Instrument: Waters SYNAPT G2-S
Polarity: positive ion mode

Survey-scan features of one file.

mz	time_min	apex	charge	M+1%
283.4089	0.41	1.3e3	-	-
333.1606	0.41	1.2e3	-	-
622.1359	0.41	1.2e3	-	-
426.2192	0.41	1.2e3	-	-
323.0996	0.41	1.2e3	-	-
561.1992	0.41	1.1e3	-	-
305.4916	0.41	1.1e3	-	-
305.5978	0.41	1.1e3	-	-
178.0859	0.41	1.0e3	-	-
119.0857	0.41	1.0e3	-	-
329.1234	0.41	9.8e2	-	-
489.2098	0.41	9.0e2	-	-
307.1906	0.41	8.8e2	-	-
283.5220	0.41	8.7e2	-	-
305.6076	0.41	8.7e2	-	-
221.1069	0.41	8.3e2	-	-
609.2365	0.41	7.9e2	-	-
379.7032	0.41	7.8e2	-	-
401.1443	0.43	9.8e3	1	25
553.3908	0.43	9.1e3	1	41
605.3087	0.43	6.2e3	1	39
531.4075	0.43	5.4e3	1	37
442.1705	0.43	3.7e3	1	29
542.3728	0.43	3.3e3	2	74
305.6884	0.43	2.0e3	-	-
329.2425	0.43	1.4e3	-	-
419.1547	0.43	1.3e3	-	-
265.0973	0.43	1.2e3	-	-
305.5081	0.43	1.2e3	-	-
305.4716	0.43	1.2e3	-	-
301.2118	0.43	1.0e3	-	-
305.5265	0.43	8.8e2	-	-
305.4600	0.43	8.3e2	-	-
663.4534	0.45	5.8e3	1	46
453.1676	0.45	4.0e3	1	31
607.3915	0.45	1.3e3	-	-
563.1581	0.45	1.1e3	-	-
667.2995	0.45	1.1e3	-	-
538.3234	0.45	8.4e2	-	-
685.4355	0.47	6.5e3	1	47
143.0161	0.47	2.4e3	-	-
305.7287	0.47	1.3e3	-	-
575.3927	0.47	1.3e3	-	-
806.5064	0.47	1.0e3	-	-
369.1955	0.47	9.0e2	-	-
583.3864	0.47	8.0e2	-	-
521.4208	0.48	2.6e3	1	31
534.3862	0.48	1.9e3	2	72
570.3702	0.48	1.4e3	-	-
701.4079	0.48	1.3e3	-	-
216.9843	0.48	1.1e3	-	-
417.1888	0.48	8.9e2	-	-
538.3112	0.48	8.3e2	-	-
822.4831	0.48	8.2e2	-	-
537.7025	0.48	7.7e2	-	-
352.2091	0.48	7.4e2	-	-
609.4151	0.48	7.3e2	-	-
403.1827	0.48	7.1e2	-	-
526.3963	0.48	5.7e2	-	-
579.3341	0.48	5.3e2	-	-
515.4125	0.52	1.2e5	1	30
385.1727	0.52	7.1e3	1	24
599.3647	0.52	3.9e3	1	41
595.3532	0.52	1.9e3	1	42
347.2243	0.52	1.7e3	-	-
535.3829	0.52	1.6e3	-	-
648.4611	0.52	1.6e3	-	-
523.3796	0.52	1.5e3	1	35
577.3885	0.52	1.5e3	1	31
560.4707	0.52	1.3e3	-	-
589.3345	0.52	9.4e2	-	-
556.4387	0.52	7.8e2	-	-
537.7678	0.52	6.1e2	-	-
651.3274	0.52	5.7e2	-	-
537.7232	0.52	4.8e2	-	-
570.3593	0.52	4.7e2	-	-
537.3946	0.54	1.1e6	1	31
329.2141	0.54	7.4e3	1	24
551.4101	0.54	1.6e3	-	-
538.4993	0.54	1.1e3	-	-
538.0549	0.54	9.7e2	-	-
538.4830	0.54	9.0e2	-	-
538.1361	0.54	8.9e2	3	106
538.6159	0.54	7.5e2	-	-
538.5965	0.54	5.9e2	-	-
539.3511	0.54	5.7e2	-	-
815.4785	0.54	3.4e2	-	-
553.3689	0.55	8.6e4	1	31
538.2915	0.55	9.0e2	-	-
537.8765	0.55	8.5e2	-	-
538.0296	0.55	8.3e2	-	-
537.9397	0.55	8.2e2	-	-
571.3664	0.55	6.2e2	-	-
750.4063	0.55	5.2e2	-	-
538.4440	0.57	1.9e3	-	-
565.4251	0.57	1.4e3	-	-
537.7136	0.57	7.5e2	-	-
537.8165	0.57	7.2e2	-	-
112.0868	0.57	6.5e2	-	-
538.2370	0.57	5.5e2	2	83
554.4260	0.57	3.6e2	-	-
348.2283	0.57	3.5e2	-	-
251.1225	0.57	3.3e2	-	-
538.5821	0.59	9.2e2	-	-
538.1120	0.59	7.4e2	2	58
537.5956	0.59	7.1e2	-	-
538.0077	0.59	6.8e2	-	-
594.4163	0.59	5.9e2	-	-
561.4752	0.59	5.9e2	-	-
465.3737	0.59	4.6e2	-	-
537.8642	0.59	4.4e2	-	-
539.5537	0.59	3.9e2	-	-
215.1828	0.59	3.1e2	-	-
552.4139	0.60	5.4e2	-	-
576.4037	0.60	4.9e2	-	-
437.2330	0.60	4.2e2	-	-
480.1092	0.60	3.8e2	-	-
647.4583	0.62	3.1e3	1	43
538.3336	0.62	8.5e2	-	-
139.9824	0.62	5.1e2	-	-
538.1303	0.62	5.1e2	-	-
178.1321	0.62	4.4e2	-	-
154.9409	0.62	2.8e2	-	-
538.5215	0.64	8.9e2	-	-
538.2056	0.64	5.5e2	-	-
140.9514	0.64	2.9e2	-	-
222.1118	0.64	2.8e2	-	-
118.9672	0.64	2.0e2	-	-
175.1299	0.67	3.3e2	-	-
538.2181	0.69	6.5e2	-	-
809.4426	0.69	4.2e2	-	-
538.1457	0.69	4.0e2	-	-
538.5104	0.69	3.5e2	-	-
538.2268	0.71	5.4e2	-	-
538.5348	0.71	5.3e2	-	-
247.2419	0.71	3.0e2	-	-
362.8637	0.71	2.5e2	-	-
250.1772	0.72	3.9e2	-	-
283.2247	0.72	3.1e2	-	-
297.2766	0.74	3.4e2	-	-
267.1564	0.74	2.2e2	-	-
549.4125	0.76	2.9e2	-	-
148.9770	0.76	2.5e2	-	-
74.0959	0.78	4.0e2	-	-
452.7370	0.78	2.9e2	-	-
562.3050	0.78	2.8e2	-	-
538.0961	0.78	2.7e2	-	-
233.0797	0.79	6.5e2	-	-
280.8931	0.79	3.0e2	-	-
111.0791	0.79	2.7e2	-	-
355.0931	0.79	2.3e2	-	-
150.0260	0.83	3.8e2	-	-
140.9591	0.83	3.3e2	-	-
162.9931	0.83	2.8e2	-	-
186.0087	0.83	2.3e2	-	-
411.1304	0.85	3.1e2	-	-
123.0916	0.85	2.2e2	-	-
256.2640	0.88	3.8e2	-	-
